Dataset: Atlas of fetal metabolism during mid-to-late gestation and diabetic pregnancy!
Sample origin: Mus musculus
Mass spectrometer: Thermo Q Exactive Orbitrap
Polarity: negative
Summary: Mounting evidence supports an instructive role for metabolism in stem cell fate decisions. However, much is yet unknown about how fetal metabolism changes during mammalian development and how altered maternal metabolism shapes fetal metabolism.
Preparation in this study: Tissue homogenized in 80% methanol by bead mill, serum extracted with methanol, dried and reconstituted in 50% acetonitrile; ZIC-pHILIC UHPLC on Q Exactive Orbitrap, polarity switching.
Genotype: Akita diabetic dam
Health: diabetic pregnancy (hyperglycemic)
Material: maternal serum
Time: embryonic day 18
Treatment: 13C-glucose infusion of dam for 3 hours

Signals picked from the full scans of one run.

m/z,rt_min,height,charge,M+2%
191.0478,5.65,1.2e5,-,-
233.0767,5.65,1.2e5,-,-
380.9871,5.65,1.1e5,-,-
379.0995,5.65,9.9e4,-,-
632.1705,5.65,9.0e4,-,-
215.0548,5.65,8.6e4,-,-
265.0430,5.65,7.7e4,-,-
412.1076,5.65,6.4e4,-,-
152.0216,5.65,4.7e4,-,-
450.9781,5.65,4.7e4,-,-
375.0210,5.65,3.9e4,-,-
306.0567,5.65,3.7e4,-,-
287.1237,5.65,3.7e4,-,-
150.9753,5.65,3.5e4,-,-
241.2161,5.65,2.8e4,-,-
325.0889,5.65,2.5e4,-,-
318.9950,5.65,2.2e4,-,-
402.1054,5.65,2.1e4,-,-
199.0084,5.70,9.4e4,-,-
116.0578,5.70,6.6e4,-,-
214.0205,5.70,6.3e4,-,-
129.0333,5.70,6.1e4,-,-
190.9921,5.70,6.1e4,-,-
480.1380,5.70,5.9e4,-,-
143.0446,5.70,5.3e4,-,-
395.0938,5.70,4.6e4,-,-
239.5654,5.70,4.6e4,-,-
362.1123,5.70,4.5e4,-,-
305.0279,5.70,4.2e4,-,-
213.0001,5.70,4.2e4,-,-
151.0449,5.70,3.9e4,-,-
122.9659,5.70,3.3e4,-,-
197.0110,5.70,2.7e4,-,-
454.1481,5.70,2.6e4,-,-
327.0431,5.70,2.4e4,-,-
133.0315,5.70,2.3e4,-,-
296.0721,5.70,2.2e4,-,-
151.0197,5.70,1.9e4,-,-
272.0878,5.70,1.9e4,-,-
373.0012,5.75,3.4e5,1,-
168.0763,5.75,2.4e5,1,-
371.9727,5.75,6.4e4,-,-
250.0355,5.75,4.3e4,-,-
217.0706,5.75,3.5e4,-,-
329.0864,5.75,2.8e4,-,-
105.0177,5.80,3.0e5,-,-
189.0750,5.80,6.5e4,-,-
171.0761,5.80,6.1e4,-,-
302.0537,5.80,5.2e4,-,-
784.1469,5.80,3.5e4,-,-
148.0316,5.80,3.4e4,-,-
108.0278,5.80,3.3e4,-,-
114.0584,5.80,2.8e4,-,-
232.0637,5.80,2.5e4,-,-
302.1344,5.80,1.8e4,-,-
249.0063,5.85,3.4e5,1,-
217.1067,5.85,1.2e5,-,-
402.0918,5.85,1.0e5,-,-
331.0894,5.85,1.0e5,-,-
353.0713,5.85,9.2e4,-,-
140.9846,5.85,5.6e4,-,-
183.0590,5.85,4.7e4,-,-
132.0649,5.85,3.8e4,-,-
389.1555,5.85,2.7e4,-,-
187.1073,5.91,4.2e5,1,-
180.0583,5.91,1.6e5,1,18
153.0263,5.91,1.2e5,-,-
342.1324,5.91,1.0e5,-,-
182.9543,5.91,9.5e4,-,-
339.1087,5.91,6.6e4,-,-
218.0292,5.91,6.5e4,-,-
180.1308,5.91,4.9e4,-,-
219.0497,5.91,4.7e4,-,-
305.0609,5.91,4.6e4,-,-
114.0865,5.91,4.4e4,-,-
413.1346,5.91,4.2e4,-,-
358.9899,5.91,4.1e4,-,-
180.0493,5.91,3.6e4,-,-
350.0750,5.91,3.6e4,-,-
336.8970,5.91,3.5e4,-,-
178.0164,5.91,3.5e4,-,-
545.1879,5.91,3.4e4,-,-
217.1178,5.91,3.2e4,-,-
182.9776,5.91,2.8e4,-,-
131.0698,5.91,2.8e4,-,-
309.0991,5.91,2.7e4,-,-
127.9973,5.91,2.7e4,-,-
159.0283,5.91,2.5e4,-,-
179.0807,5.91,2.4e4,-,-
202.0707,5.91,2.0e4,-,-
391.1528,5.96,4.8e5,1,-
202.0471,5.96,3.6e5,-,-
334.1006,5.96,2.0e5,-,-
263.0987,5.96,1.9e5,-,-
399.0944,5.96,1.1e5,-,-
285.0805,5.96,1.0e5,-,-
172.9564,5.96,9.1e4,-,-
155.0003,5.96,8.9e4,-,-
311.1146,5.96,7.5e4,-,-
212.0219,5.96,7.2e4,-,-
361.1391,5.96,6.8e4,-,-
594.2075,5.96,6.6e4,-,-
333.0107,5.96,6.4e4,-,-
405.1024,5.96,6.1e4,-,-
114.0675,5.96,5.8e4,-,-
242.0398,5.96,5.5e4,-,-
156.0764,5.96,5.3e4,-,-
154.0695,5.96,5.2e4,-,-
281.0129,5.96,5.0e4,-,-
182.9957,5.96,4.6e4,-,-
255.0338,5.96,4.5e4,-,-
218.0210,5.96,4.4e4,-,-
243.0170,5.96,4.4e4,-,-
160.0058,5.96,4.2e4,-,-
356.0819,5.96,4.0e4,-,-
144.0650,5.96,3.3e4,-,-
276.9304,5.96,3.2e4,-,-
332.1337,5.96,3.1e4,-,-
361.0058,5.96,2.9e4,-,-
265.0727,5.96,2.9e4,-,-
308.0790,5.96,2.5e4,-,-
283.1130,5.96,2.4e4,-,-
120.0366,5.96,2.1e4,-,-
170.1000,5.96,1.9e4,-,-
312.1187,6.01,3.1e5,1,-
300.0381,6.01,2.9e5,1,-
182.8965,6.01,1.5e5,-,-
354.0303,6.01,1.4e5,-,-
305.0101,6.01,1.0e5,-,-
216.0861,6.01,5.4e4,-,-
163.0384,6.01,4.6e4,-,-
483.1113,6.01,4.0e4,-,-
325.0746,6.01,3.8e4,-,-
352.1346,6.01,3.2e4,-,-
401.1544,6.01,3.2e4,-,-
135.0087,6.01,3.1e4,-,-
182.9980,6.01,2.8e4,-,-
102.0625,6.01,2.6e4,-,-
139.0054,6.01,2.5e4,-,-
329.1229,6.01,2.2e4,-,-
169.0856,6.01,2.1e4,-,-
229.0703,6.01,1.9e4,-,-
177.0325,6.01,1.7e4,-,-
277.0852,6.07,2.3e5,1,-
295.0829,6.07,2.2e5,1,14
220.0812,6.07,1.6e5,-,-
209.0653,6.07,1.5e5,-,-
252.1077,6.07,1.1e5,-,-
324.0709,6.07,9.4e4,-,-
114.0180,6.07,9.2e4,-,-
115.0020,6.07,9.1e4,-,-
522.2431,6.07,8.5e4,-,-
141.0652,6.07,7.4e4,-,-
215.0912,6.07,6.7e4,-,-
966.8999,6.07,6.6e4,-,-
520.2638,6.07,6.5e4,-,-
184.8930,6.07,4.3e4,-,-
869.6080,6.07,3.8e4,-,-
217.0815,6.07,3.7e4,-,-
869.7085,6.07,3.6e4,-,-
299.0966,6.07,3.1e4,-,-
486.1217,6.07,3.1e4,-,-
365.1548,6.07,3.0e4,-,-
298.0929,6.07,2.9e4,-,-
201.0864,6.07,2.6e4,-,-
238.0060,6.07,2.4e4,-,-
233.0655,6.07,2.2e4,-,-
369.1764,6.07,2.2e4,-,-
94.9822,6.07,1.8e4,-,-
341.1702,6.12,3.5e5,1,-
132.0286,6.12,3.4e5,-,-
229.0469,6.12,1.9e5,-,-
346.1603,6.12,1.6e5,1,-
339.1908,6.12,1.2e5,1,-
120.0650,6.12,7.1e4,-,-
180.0378,6.12,6.9e4,-,-
134.9866,6.12,6.8e4,-,-
159.0759,6.12,6.7e4,-,-
544.2252,6.12,6.4e4,-,-
316.9794,6.12,5.9e4,-,-
294.0866,6.12,5.6e4,-,-
869.9092,6.12,5.4e4,-,-
230.1021,6.12,4.5e4,-,-
246.0972,6.12,4.2e4,-,-
542.2456,6.12,3.8e4,-,-
337.0932,6.12,3.7e4,-,-
552.2570,6.12,3.2e4,-,-
495.2047,6.12,3.1e4,-,-
203.0505,6.12,3.1e4,-,-
473.2232,6.12,2.9e4,-,-
362.0760,6.12,2.8e4,-,-
190.0703,6.12,2.7e4,-,-
289.0612,6.12,2.6e4,-,-
137.9850,6.12,2.0e4,-,-
135.0500,6.12,1.7e4,-,-
193.0703,6.17,4.7e5,1,-
139.0416,6.17,4.3e5,-,-
138.0383,6.17,3.6e5,-,-
290.0870,6.17,3.0e5,1,-
158.1170,6.17,1.7e5,-,-
